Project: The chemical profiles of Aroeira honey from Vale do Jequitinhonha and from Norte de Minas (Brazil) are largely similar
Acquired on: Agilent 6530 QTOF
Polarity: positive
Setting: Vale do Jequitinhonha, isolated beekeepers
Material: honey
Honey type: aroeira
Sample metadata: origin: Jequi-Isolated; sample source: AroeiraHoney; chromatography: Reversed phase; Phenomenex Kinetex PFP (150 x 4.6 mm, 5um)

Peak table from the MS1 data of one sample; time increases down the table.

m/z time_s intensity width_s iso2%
111.053 144 1.9e3 6 -
387.039 144 1.8e3 2 -
277.048 144 1.8e3 5 -
126.971 144 1.6e3 5 -
131.018 144 1.6e3 4 -
167.023 144 1.6e3 2 -
513.028 144 1.5e3 2 -
172.974 144 1.3e3 3 -
124.088 144 1.3e3 4 -
410.165 144 1.3e3 4 -
271.042 144 1.2e3 3 -
156.958 144 1.1e3 3 -
509.161 144 1.1e3 3 -
216.980 144 3.8e3 3 -
260.111 144 3.8e3 4 -
290.124 144 3.2e3 10 -
405.049 144 3.1e3 4 -
219.048 144 3.1e3 3 -
147.077 144 2.7e3 3 -
268.101 144 2.5e3 3 -
198.968 144 2.4e3 5 -
152.025 144 2.1e3 7 -
337.172 144 2.0e3 8 -
349.070 144 1.9e3 3 -
396.151 144 1.8e3 6 -
399.090 144 1.7e3 4 -
114.998 144 1.5e3 3 -
382.148 144 1.4e3 5 -
470.187 144 1.4e3 8 -
412.181 144 1.4e3 4 -
426.155 144 1.3e3 4 -
199.018 144 1.3e3 3 -
113.003 144 1.0e3 3 -
160.019 144 9.5e2 3 -
350.144 144 9.3e2 8 -
495.021 145 2.9e3 2 -
414.161 145 2.5e3 4 -
245.053 145 2.2e3 2 -
172.061 145 2.1e3 4 -
183.049 145 2.0e3 4 -
821.159 145 1.9e3 2 -
305.075 145 1.8e3 3 -
280.056 145 1.6e3 4 -
397.075 145 1.4e3 4 -
112.039 145 1.3e3 4 -
312.129 145 1.3e3 4 -
395.115 145 1.2e3 3 -
261.030 145 3.7e3 4 -
614.684 145 2.7e3 3 -
567.105 145 2.4e3 3 -
739.160 145 2.2e3 12 -
126.056 145 1.8e3 15 -
549.090 145 1.8e3 3 -
871.252 145 1.4e3 3 -
451.612 145 1.3e3 6 -
316.105 145 1.2e3 3 -
499.074 145 1.2e3 2 -
106.050 145 1.1e3 4 -
535.155 145 1.1e3 5 -
622.669 145 9.6e2 2 -
611.054 145 9.6e2 3 -
270.065 146 3.2e3 3 -
776.235 146 3.2e3 3 -
118.051 146 1.2e3 4 -
168.069 146 1.2e3 10 -
308.167 146 1.1e3 6 -
211.067 146 3.1e3 4 -
132.065 146 2.7e3 5 -
173.030 146 2.0e3 5 -
430.156 146 1.7e3 6 -
101.008 146 1.6e3 7 -
192.046 147 3.7e3 3 -
857.260 147 3.2e3 3 -
201.051 147 3.2e3 4 -
938.788 147 1.4e3 3 -
867.239 147 1.1e3 2 -
102.092 147 2.9e3 3 -
182.997 147 2.8e3 8 -
221.035 147 2.8e3 4 -
487.173 147 2.4e3 7 -
152.986 147 2.3e3 5 -
767.226 147 1.9e3 4 -
530.166 147 1.4e3 4 -
170.079 147 1.1e3 5 -
848.756 147 1.1e3 3 -
523.208 147 1.1e3 3 -
184.059 147 1.1e3 4 -
648.232 147 1.0e3 10 -
1019.813 147 1.0e3 3 -
515.146 148 2.5e3 4 -
245.114 148 2.4e3 5 -
237.088 148 1.6e3 4 -
379.033 148 1.3e3 5 -
677.198 148 1.2e3 9 -
155.028 148 3.7e3 5 -
311.074 148 3.4e3 4 -
489.101 148 3.1e3 5 -
226.080 148 2.5e3 5 -
114.055 148 2.4e3 12 -
113.024 148 2.3e3 6 -
264.077 148 2.2e3 5 -
117.055 148 2.2e3 10 -
196.062 148 2.1e3 3 -
344.087 148 1.7e3 3 -
630.224 148 1.6e3 6 -
142.051 148 1.6e3 5 -
198.971 148 1.5e3 5 -
345.058 148 1.4e3 4 -
434.620 148 1.3e3 3 -
283.066 148 1.2e3 7 -
507.111 148 1.1e3 4 -
450.159 148 9.9e2 4 -
152.070 148 9.5e2 3 -
208.063 149 3.5e3 6 -
146.023 149 3.1e3 7 -
129.054 149 3.0e3 7 -
119.049 149 2.7e3 6 -
113.071 149 2.4e3 4 -
307.012 149 2.2e3 6 -
187.063 149 1.8e3 6 -
103.040 149 1.7e3 8 -
345.104 149 1.6e3 7 -
261.098 149 1.6e3 4 -
577.108 149 1.2e3 6 -
631.212 149 1.1e3 4 -
523.139 149 1.1e3 3 -
161.061 149 3.7e3 5 -
153.055 149 3.7e3 6 -
195.064 149 3.5e3 3 -
238.071 149 3.3e3 4 -
121.062 149 2.9e3 6 -
137.022 149 2.7e3 5 -
613.198 149 2.3e3 4 -
365.060 149 2.2e3 5 -
159.076 149 2.0e3 9 -
175.039 149 1.9e3 6 -
141.055 149 1.9e3 6 -
565.178 149 1.6e3 4 -
919.293 149 1.5e3 5 -
703.209 149 1.5e3 3 -
263.122 149 1.4e3 5 -
176.092 149 1.4e3 4 -
380.155 149 1.4e3 13 -
479.046 149 1.3e3 8 -
492.140 149 1.3e3 6 -
811.269 149 1.2e3 7 -
891.298 149 1.1e3 3 -
463.067 149 1.1e3 3 -
121.029 150 3.7e3 5 -
189.055 150 3.4e3 5 -
901.281 150 3.1e3 4 -
101.024 150 3.0e3 6 -
559.166 150 2.8e3 4 -
243.087 150 2.7e3 5 -
213.081 150 2.3e3 6 -
125.060 150 2.1e3 4 -
405.139 150 1.9e3 3 -
349.132 150 1.6e3 7 -
351.107 150 1.5e3 3 -
105.070 150 1.2e3 5 -
130.086 150 1.1e3 4 -
351.062 150 9.4e2 3 -
973.321 150 9.4e2 4 -
379.103 150 3.8e3 4 -
195.066 150 2.9e3 6 -
729.245 150 2.7e3 4 -
296.134 150 2.7e3 7 -
186.076 150 2.6e3 9 -
179.072 150 2.5e3 6 -
369.117 150 2.5e3 5 -
649.219 150 2.4e3 7 -
361.082 150 1.6e3 6 -
1063.335 150 1.6e3 4 -
217.049 150 1.4e3 5 -
164.067 150 1.4e3 6 -
821.162 150 1.3e3 3 -
721.219 150 1.2e3 4 -
279.122 150 1.2e3 5 -
617.170 150 1.1e3 4 -
179.034 150 1.0e3 4 -
144.066 151 3.8e3 14 -
421.135 151 2.2e3 4 -
797.232 151 1.7e3 6 -
124.048 151 1.6e3 4 -
157.050 151 1.5e3 5 -
151.076 151 1.4e3 4 -
374.166 151 3.8e3 8 -
294.119 151 2.6e3 13 -
453.171 151 2.1e3 6 -
653.190 151 2.0e3 9 -
238.073 151 1.7e3 3 -
306.117 151 1.6e3 5 -
828.298 151 1.1e3 6 -
138.057 151 9.6e2 12 -
264.143 152 1.8e3 5 -
849.235 152 1.7e3 6 -
426.161 152 1.5e3 15 -
1001.301 152 1.5e3 7 -
262.125 152 1.2e3 4 -
1643.519 152 9.5e2 3 -
